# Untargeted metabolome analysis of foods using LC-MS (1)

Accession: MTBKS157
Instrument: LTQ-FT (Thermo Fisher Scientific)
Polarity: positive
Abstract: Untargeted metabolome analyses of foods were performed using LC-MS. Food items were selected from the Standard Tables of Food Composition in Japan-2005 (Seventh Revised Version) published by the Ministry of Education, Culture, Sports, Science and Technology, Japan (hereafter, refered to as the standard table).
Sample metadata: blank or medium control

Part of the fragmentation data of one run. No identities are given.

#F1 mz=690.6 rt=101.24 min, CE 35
strong (>30%): 293.2 395.0 476.2 604.5 654.5
medium (5-30%): 529.1

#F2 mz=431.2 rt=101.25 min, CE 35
strong (>30%): 399.8 413.1
medium (5-30%): 145.0 213.3 311.8 331.1 385.7 390.0 390.6 397.3 403.4

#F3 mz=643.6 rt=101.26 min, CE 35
strong (>30%): 625.4 626.3
medium (5-30%): 243.9 281.4 287.0 376.1 377.3 387.2 391.1 399.1 422.9 493.2 503.3 517.5 529.4 549.7 551.5 567.4 571.9 607.5 612.5 643.8

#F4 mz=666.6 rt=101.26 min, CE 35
strong (>30%): 391.3 583.0 607.7 621.2 643.4
medium (5-30%): 525.4 535.4 649.0

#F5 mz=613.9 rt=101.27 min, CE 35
strong (>30%): 236.9 268.2 307.5 323.1 354.9 356.2 357.5 358.1 374.2 431.9 441.4 493.5 501.4 539.1 545.7 546.6 552.8 564.4 567.1 595.7 596.5
medium (5-30%): 344.2

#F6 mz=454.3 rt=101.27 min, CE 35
strong (>30%): 422.6 435.9
medium (5-30%): 142.8 149.2 155.1 197.1 235.5 241.3 323.5 365.3 370.4 379.3 387.3 395.8 401.1 402.0 405.3 413.0 417.4 418.6 419.4 437.0

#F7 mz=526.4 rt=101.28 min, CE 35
strong (>30%): 509.5
medium (5-30%): 508.8
weak (<5%): 485.2 487.7

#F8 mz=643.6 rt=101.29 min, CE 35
strong (>30%): 429.9 564.9 593.2
medium (5-30%): 274.8 297.5 308.3 388.4 639.5

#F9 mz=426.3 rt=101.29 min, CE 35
strong (>30%): 408.3
medium (5-30%): 135.2 146.9 172.9 229.4 287.5 289.1 291.1 298.0 339.3 343.2 345.3 357.4 369.4 385.4 390.0 391.6 395.4
weak (<5%): 205.1 409.3

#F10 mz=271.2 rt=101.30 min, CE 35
strong (>30%): 253.2
medium (5-30%): 94.9 170.4 211.2 252.6 271.2
weak (<5%): 130.9 145.2 158.3 171.2 183.3 215.1 223.0 229.1 235.1

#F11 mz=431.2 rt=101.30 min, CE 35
strong (>30%): 235.2 321.2 397.3 413.2 413.9
medium (5-30%): 129.2 156.9 184.8 198.9 207.4 238.1 243.0 268.3 276.9 296.9 301.1 311.5 329.1 355.4 359.5 385.1 389.2

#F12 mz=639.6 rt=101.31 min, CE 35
strong (>30%): 389.2 611.6 621.5
medium (5-30%): 265.3 289.4 369.4 371.4 382.0 387.4 406.8 425.3 583.6 622.4
weak (<5%): 215.3 321.1 349.0 350.5 351.5 421.5 546.4 551.5 590.8

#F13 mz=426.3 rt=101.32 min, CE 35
strong (>30%): 120.9 176.8 190.8 245.2 263.2 281.2 284.1 304.3 354.0 357.3 370.4 380.6 395.1 398.2 408.5 409.5
medium (5-30%): 195.1 332.0 342.4 359.4 390.0 399.7

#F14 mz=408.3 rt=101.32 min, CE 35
strong (>30%): 377.2 390.3
medium (5-30%): 139.0 141.2 149.2 181.2 193.2 195.0 286.8 323.3 341.4 343.4 373.2 391.2
weak (<5%): 163.2 203.1 301.4 334.2 347.2 359.0 362.3 372.2

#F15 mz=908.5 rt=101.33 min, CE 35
strong (>30%): 787.0 891.3
medium (5-30%): 276.9 329.3 330.8 447.3 521.2 535.5 593.2 626.0 654.1 683.6 716.5 723.4 741.4 743.2 787.6 803.5 809.3 862.5 863.9
weak (<5%): 832.6

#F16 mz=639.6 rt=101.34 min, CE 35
strong (>30%): 371.5 389.2 611.6 621.5
medium (5-30%): 197.4 249.3 314.9 346.7 357.2 369.0 373.0 387.3 406.9 425.4 457.4 465.4 531.4 545.5 561.4 585.2 620.9 622.4

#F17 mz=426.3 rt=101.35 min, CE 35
strong (>30%): 390.8 407.5 408.4
medium (5-30%): 183.2 213.0 223.4 253.2 261.0 263.2 266.2 285.5 295.0 304.5 339.1 340.1 357.3 359.4 372.9 377.1 395.0 397.2 409.5

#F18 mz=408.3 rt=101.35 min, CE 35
strong (>30%): 341.4 355.5 377.3 390.1 390.8
medium (5-30%): 130.0 143.3 199.0 217.3 245.3 265.2 287.2 328.3 339.1 342.9 350.3 364.4 376.2 379.4 391.5
weak (<5%): 260.7 380.4

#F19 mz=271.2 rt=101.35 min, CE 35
strong (>30%): 190.2 197.2 201.1 253.0
medium (5-30%): 124.9 145.0

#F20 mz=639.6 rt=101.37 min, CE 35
strong (>30%): 389.2 406.8 611.1 621.5
medium (5-30%): 287.6 302.9 369.3 371.3 387.3 388.0 453.5 477.3 581.1 590.5 604.0 607.1 611.8 622.8
weak (<5%): 242.8 311.4 563.1 598.2

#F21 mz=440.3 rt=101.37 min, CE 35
strong (>30%): 381.3 405.0 422.2
medium (5-30%): 125.1 175.1 180.8 188.9 196.9 281.3 285.2 295.1 296.4 297.4 339.4 350.6 357.6 384.1 387.2 391.1 407.8 409.4 422.8

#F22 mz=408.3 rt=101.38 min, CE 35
strong (>30%): 195.4 334.7 359.0 377.3 390.1
medium (5-30%): 115.1 167.0 259.2 305.0 311.1 345.9 373.4 376.7 379.9

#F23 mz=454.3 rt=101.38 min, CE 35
strong (>30%): 418.3 419.3 422.4 435.6 436.3 437.3
medium (5-30%): 143.1 220.1 243.3 248.4 249.3 261.2 295.4 309.2 349.4 351.2 353.5 382.7 394.3 405.3 408.2 423.4

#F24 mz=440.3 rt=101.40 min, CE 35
strong (>30%): 255.3 267.2 353.2 357.1 369.0 373.3 386.9 404.7 422.3
medium (5-30%): 130.8 161.3 219.1 240.3 245.0 276.4 281.0 295.3 315.0 339.5 380.2 384.3 409.3

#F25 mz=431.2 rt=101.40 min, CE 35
strong (>30%): 172.9 180.9 216.5 272.9 291.5 311.3 385.1 397.3 399.6
medium (5-30%): 207.0 213.2 241.1 275.4 310.0 315.2 321.1 325.2 354.3 373.3 389.3 400.8 413.2

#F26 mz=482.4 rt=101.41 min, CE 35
strong (>30%): 465.3
medium (5-30%): 464.3
weak (<5%): 283.2 433.3 446.9

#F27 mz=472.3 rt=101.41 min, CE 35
strong (>30%): 177.1 196.8 202.9 365.8 369.2 373.4 394.1 426.5 428.4 437.2 454.1
medium (5-30%): 198.3 218.0 323.0 423.2 445.3 455.1

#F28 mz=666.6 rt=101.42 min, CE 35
strong (>30%): 408.6 648.3
medium (5-30%): 227.1 246.7 309.3 311.2 422.2 447.3 550.4 575.5 579.2 581.1 610.5 623.1 631.5 649.7

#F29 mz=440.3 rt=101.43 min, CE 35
strong (>30%): 199.2 357.2 391.4 421.6 422.3 423.4
medium (5-30%): 154.0 211.0 215.2 245.1 311.3 313.3 339.2 342.3 348.7 378.0 380.6 382.7 395.3 404.6 405.3 412.3

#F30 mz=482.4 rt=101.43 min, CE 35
strong (>30%): 465.3
medium (5-30%): 283.2 415.3 464.7

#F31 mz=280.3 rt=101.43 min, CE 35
strong (>30%): 245.2 249.0 263.2
medium (5-30%): 110.0 156.2 175.3 188.9 200.2 205.8 244.1
weak (<5%): 181.0 238.1

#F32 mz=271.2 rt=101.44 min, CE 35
strong (>30%): 171.0 253.3 254.0
medium (5-30%): 206.6 216.7 229.3 243.4

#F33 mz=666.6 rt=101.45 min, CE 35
strong (>30%): 332.5 414.3 617.4 619.9 648.4 649.8
medium (5-30%): 339.1 393.4 457.1 536.0 581.8 607.5

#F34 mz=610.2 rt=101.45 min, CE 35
strong (>30%): 355.2
medium (5-30%): 267.0 281.2 591.6 592.6
weak (<5%): 231.0 284.9 327.5 373.9 415.2 550.8 563.9

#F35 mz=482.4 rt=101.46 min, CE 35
strong (>30%): 465.2
medium (5-30%): 433.3

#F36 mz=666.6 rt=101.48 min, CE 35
strong (>30%): 407.6 648.6 649.5
medium (5-30%): 270.1 314.9 372.2 551.1

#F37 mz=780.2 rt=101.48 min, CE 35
strong (>30%): 479.1 482.6 549.4 571.6 712.5 718.5 719.9 744.2 761.4
medium (5-30%): 456.4 626.6 688.6 743.4

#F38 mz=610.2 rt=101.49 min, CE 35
strong (>30%): 355.2
medium (5-30%): 267.0 281.3 327.4 561.4 591.4 592.5
weak (<5%): 285.1 321.9 415.0 537.3

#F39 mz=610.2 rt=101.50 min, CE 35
strong (>30%): 355.1
medium (5-30%): 258.6 267.0 281.1 327.4 371.1 488.9 561.1 591.5 592.3
weak (<5%): 285.1 295.2 401.3 415.0 453.7 522.6 575.0 577.0

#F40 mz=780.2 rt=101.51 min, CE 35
strong (>30%): 238.2 371.2 676.2 736.5 761.6
medium (5-30%): 235.2 351.3 491.4 500.8 517.6 520.9 525.6 529.2 659.6 660.6 662.4 666.3 692.2 706.9 733.9 747.4 762.5

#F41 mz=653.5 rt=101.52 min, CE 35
strong (>30%): 635.6
medium (5-30%): 242.9 265.4 296.2 328.1 371.4 425.6 525.3 593.5 624.5
weak (<5%): 205.0 577.6 636.7

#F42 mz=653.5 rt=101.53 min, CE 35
strong (>30%): 232.5 324.7 325.4 333.5 345.5 357.4 389.5 403.4 439.9 443.5 445.2 455.5 471.3 517.2 557.7 599.7 635.7
medium (5-30%): 203.0 247.5 423.2 453.3 539.4

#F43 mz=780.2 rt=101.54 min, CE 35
strong (>30%): 623.3 726.7 747.6
medium (5-30%): 416.1 529.5 546.4 645.1 658.3 666.6 680.2 691.9 719.3 720.5 752.6 762.2 779.8

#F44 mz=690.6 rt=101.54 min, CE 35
strong (>30%): 214.5 279.0 441.6 452.3 470.1 527.4 568.2 577.5 590.7 655.0 672.3 673.4
medium (5-30%): 304.6 341.7 391.4 482.4 536.0 601.8 645.9 654.3 655.6

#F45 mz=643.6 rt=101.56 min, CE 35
strong (>30%): 523.3 627.3
medium (5-30%): 209.1 291.3 353.8 419.5 459.5 463.6 477.4 519.1 531.7 556.2 560.8 586.9 595.0 607.5 608.9 613.4 626.7 628.8
weak (<5%): 357.5 600.5

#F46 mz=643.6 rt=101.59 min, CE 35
strong (>30%): 204.8 301.3 306.9 317.5 372.4 446.9 471.5 517.4 523.2 609.4 626.5 627.4 643.7
medium (5-30%): 203.1 269.0 409.4 434.9 435.6 472.3 514.3 549.4 553.5

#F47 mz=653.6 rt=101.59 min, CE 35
strong (>30%): 383.5 635.6
medium (5-30%): 218.8 260.8 261.4 311.4 323.3 349.1 401.5 421.5 430.2 439.4 465.7 471.0 496.4 511.5 543.2 599.6 625.6 630.7 636.4 637.2

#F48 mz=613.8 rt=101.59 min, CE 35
strong (>30%): 373.1 521.4 595.4
medium (5-30%): 269.0 281.9 288.5 331.4 340.4 356.0 357.3 358.1 361.2 374.9 433.0 438.6 478.9 529.1 532.1 536.2 564.7 597.4

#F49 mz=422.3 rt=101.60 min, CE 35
strong (>30%): 239.0 265.3 327.3 337.3 373.2 377.2 404.5
medium (5-30%): 147.0 153.0 183.1 267.2 275.4 281.2 282.9 333.1 347.8 355.4 357.3 370.4 386.9 391.1 394.0

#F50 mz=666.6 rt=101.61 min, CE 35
strong (>30%): 323.1 327.5 417.4 447.8 451.1 469.7 567.4 604.8 639.4 649.6 650.4
medium (5-30%): 220.3 256.1 317.4 325.1 371.2 395.4 437.6 529.7 565.4 579.6 607.6

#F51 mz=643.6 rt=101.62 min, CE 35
strong (>30%): 302.6 325.2 399.5 573.6 627.3
medium (5-30%): 267.3 455.4 523.4

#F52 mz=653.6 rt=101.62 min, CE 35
strong (>30%): 635.5
medium (5-30%): 242.9 253.1 257.0 336.7 365.2 373.1 383.2 389.2 401.4 421.6 425.1 443.4 445.4 453.3 471.5 541.3 549.2 567.4 599.7 604.2 632.7

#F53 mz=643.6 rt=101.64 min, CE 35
strong (>30%): 319.2 330.2 389.5 392.5 467.9 554.0 558.7 578.9 616.5 625.6 626.5 643.9
medium (5-30%): 244.4 246.2 371.0 513.5 572.6

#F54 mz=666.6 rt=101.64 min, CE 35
strong (>30%): 264.9 385.2 389.4 393.2 564.8 631.4 649.5
medium (5-30%): 216.1 322.3 419.1 428.3 431.3 455.5 481.3 514.7 586.2 600.2 604.4 618.4 624.5 633.4 650.4

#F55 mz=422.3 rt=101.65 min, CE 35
strong (>30%): 337.3 370.4 387.3 404.2
medium (5-30%): 143.3 265.2 273.1 277.1 339.3 355.2 373.1 377.4 386.3 405.6

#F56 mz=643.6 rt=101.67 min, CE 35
strong (>30%): 359.5 495.2 612.2 625.5
medium (5-30%): 257.0 259.2 380.1 429.4 434.2 500.3 501.6 556.3 558.5 573.2 594.4 611.6 626.4

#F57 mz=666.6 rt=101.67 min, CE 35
strong (>30%): 407.0 640.7 649.6
medium (5-30%): 194.8 240.4 291.3 297.1 299.2 351.1 371.5 389.3 393.1 417.3 538.8 587.6 591.5 594.0 607.4 621.2 623.6 636.8 651.4

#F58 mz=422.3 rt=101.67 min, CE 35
strong (>30%): 213.0 239.4 319.2 387.2 391.2 404.2 405.1
medium (5-30%): 162.1 177.1 190.8 209.3 223.6 260.9 269.2 281.3 295.3 315.7 355.3 357.1 363.1 377.3 386.2

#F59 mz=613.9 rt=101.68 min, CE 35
strong (>30%): 309.3 355.3 357.2 358.0 447.3 506.4 564.3 596.4
medium (5-30%): 223.2 249.0 314.9 319.1 322.4 356.3 359.0 371.5 373.1 374.1 376.2 521.1 545.4 552.6

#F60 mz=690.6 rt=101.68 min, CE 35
strong (>30%): 672.2
medium (5-30%): 251.9 406.7 568.0 628.6 641.4 644.0
weak (<5%): 568.7 673.7
